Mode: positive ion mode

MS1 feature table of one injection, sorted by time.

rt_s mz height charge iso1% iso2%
59 553.062 2.0e1 - - -
60 805.175 5.3e1 - - -
60 531.064 4.2e1 - - -
60 384.083 4.1e1 - - -
60 1201.233 3.0e1 - - -
60 1169.273 2.5e1 - - -
60 839.125 2.4e1 - - -
60 1216.166 1.9e1 - - -
60 439.036 1.4e1 - - -
60 865.171 8.8e0 - - -
60 143.034 1.2e1 - - -
61 368.006 4.2e1 - - -
61 102.059 2.1e1 - - -
61 194.965 1.3e1 - - -
61 109.024 9.1e0 - - -
61 249.047 8.7e0 - - -
61 275.994 5.5e1 - - -
62 495.010 3.9e1 - - -
62 558.089 1.6e1 - - -
62 487.034 1.0e1 - - -
63 104.067 8.3e0 - - -
64 537.087 1.4e1 - - -
64 350.007 1.1e1 - - -
64 129.018 1.1e1 - - -
64 116.040 1.0e1 - - -
65 322.963 3.6e1 - - -
65 543.128 2.6e1 - - -
65 101.020 1.3e1 - - -
65 433.033 1.4e1 - - -
65 133.064 1.2e1 - - -
66 189.038 2.0e1 - - -
66 324.968 1.9e1 - - -
66 497.008 1.5e1 - - -
66 322.971 5.9e1 - - -
66 321.964 4.8e1 - - -
66 205.952 2.6e1 - - -
66 499.104 1.8e1 - - -
66 286.918 1.7e1 - - -
66 258.112 1.3e1 - - -
67 277.034 4.0e1 - - -
67 247.959 1.1e1 - - -
67 383.084 5.1e1 - - -
67 531.061 3.1e1 - - -
67 123.052 1.3e1 - - -
67 738.165 1.0e1 - - -
67 109.030 9.1e0 - - -
68 334.967 2.4e1 - - -
68 136.063 1.3e1 - - -
68 139.037 2.8e1 - - -
68 145.048 2.0e1 - - -
68 739.136 8.1e0 - - -
69 275.987 3.6e1 - - -
69 363.000 2.7e1 - - -
69 333.968 1.5e1 - - -
70 115.038 2.1e1 - - -
70 128.035 1.2e1 - - -
70 276.123 6.1e1 - - -
71 490.171 1.4e1 - - -
71 101.025 8.3e0 - - -
72 837.124 8.1e0 - - -
72 307.012 1.0e1 - - -
73 134.041 1.7e1 - - -
73 433.018 1.2e1 - - -
73 245.117 1.6e1 - - -
74 158.965 2.2e1 - - -
74 175.117 1.1e1 - - -
75 117.937 8.1e0 - - -
75 738.144 1.3e1 - - -
75 134.046 1.3e1 - - -
75 205.946 9.1e0 - - -
75 186.956 8.1e0 - - -
76 127.040 3.1e1 - - -
76 306.001 1.8e1 - - -
76 169.992 1.0e1 - - -
76 460.209 4.1e1 - - -
76 136.062 3.3e1 - - -
77 461.192 1.0e1 - - -
77 157.019 2.5e1 - - -
78 115.041 2.4e1 - - -
78 112.051 3.9e1 - - -
79 124.039 3.6e1 - - -
80 141.960 4.3e1 - - -
80 277.035 3.0e1 - - -
80 128.950 1.8e1 - - -
80 186.005 1.4e1 - - -
80 320.132 9.1e0 - - -
81 242.989 4.2e1 - - -
81 113.965 2.5e1 - - -
81 130.052 3.3e1 - - -
82 227.016 5.7e1 - - -
82 158.962 3.2e1 - - -
82 186.952 9.1e0 - - -
82 157.015 2.7e1 - - -
82 143.958 1.4e1 - - -
82 193.926 8.9e0 - - -
83 134.041 1.5e1 - - -
85 269.969 1.8e1 - - -
85 130.972 1.6e1 - - -
85 191.017 1.4e1 - - -
85 104.052 3.5e1 - - -
86 130.965 1.8e1 - - -
86 147.078 1.6e1 - - -
86 102.089 1.4e1 - - -
87 158.965 2.1e1 - - -
87 263.006 1.2e1 - - -
88 185.011 4.2e1 - - -
88 161.090 1.3e1 - - -
88 106.054 1.2e1 - - -
88 222.063 6.5e1 - - -
88 450.980 6.4e1 - - -
88 148.063 1.9e1 - - -
88 244.986 1.6e1 - - -
89 391.986 3.6e1 - - -
89 187.107 3.2e1 - - -
89 682.917 3.0e1 - - -
89 193.034 2.3e1 - - -
89 643.164 1.7e1 - - -
89 322.581 1.4e1 - - -
89 102.092 1.2e1 - - -
89 568.132 1.0e1 - - -
89 440.983 6.5e1 - - -
89 409.021 5.6e1 - - -
89 189.122 4.1e1 - - -
89 348.071 2.4e1 - - -
89 436.979 2.3e1 - - -
89 140.009 2.2e1 - - -
89 588.057 1.3e1 - - -
89 683.929 1.2e1 - - -
90 394.992 4.6e1 - - -
90 349.072 1.0e1 - - -
90 175.026 4.5e1 - - -
91 189.039 2.2e1 - - -
91 287.980 2.5e1 - - -
91 381.084 2.4e1 - - -
93 129.022 3.7e1 - - -
93 130.966 2.6e1 - - -
93 332.138 1.5e1 - - -
94 113.965 3.4e1 - - -
95 143.962 1.3e1 - - -
95 187.108 1.0e1 - - -
97 228.967 5.5e1 1 18 -
97 326.965 1.3e1 - - -
97 211.967 3.0e1 - - -
97 113.961 2.3e1 - - -
97 275.995 1.6e1 - - -
97 120.064 8.2e0 - - -
98 128.950 1.8e1 - - -
98 111.032 1.1e1 - - -
98 643.177 3.2e1 - - -
98 322.590 3.1e1 - - -
98 104.108 1.3e1 - - -
99 158.963 3.5e1 - - -
99 111.023 8.2e0 - - -
100 514.117 2.1e1 - - -
100 115.037 1.0e1 - - -
100 113.965 2.8e1 - - -
100 121.067 1.4e1 - - -
101 128.956 2.5e1 - - -
101 117.936 1.4e1 - - -
104 129.023 9.6e0 - - -
105 172.055 1.0e1 - - -
106 145.936 1.8e1 - - -
106 190.076 1.5e1 - - -
106 117.938 1.6e1 - - -
107 141.959 6.4e1 - - -
108 135.947 1.2e1 - - -
109 115.041 9.1e0 - - -
110 114.042 1.9e1 - - -
110 267.066 3.7e1 - - -
110 130.971 2.3e1 - - -
112 229.158 4.1e1 - - -
112 111.022 9.2e0 - - -
113 123.044 6.3e1 - - -
113 290.975 3.8e1 - - -
113 298.570 2.8e1 - - -
113 213.124 1.4e1 - - -
113 130.048 4.4e1 - - -
113 213.982 3.8e1 - - -
113 290.139 2.3e1 - - -
114 247.123 2.5e1 - - -
114 221.091 2.5e1 - - -
114 241.153 3.6e1 - - -
114 152.057 1.8e1 - - -
114 430.147 1.5e1 - - -
115 170.044 3.8e1 - - -
117 133.108 2.6e1 - - -
118 112.956 8.1e0 - - -
118 121.067 2.4e1 - - -
118 145.928 1.1e1 - - -
119 158.002 1.1e1 - - -
119 130.967 3.0e1 - - -
119 219.130 2.8e1 - - -
120 115.960 8.1e0 - - -
120 154.994 9.9e0 - - -
121 307.087 2.5e1 - - -
122 133.111 4.5e1 - - -
122 116.069 1.6e1 - - -
124 137.047 2.5e1 - - -
124 158.962 5.5e1 - - -
125 241.154 1.8e1 - - -
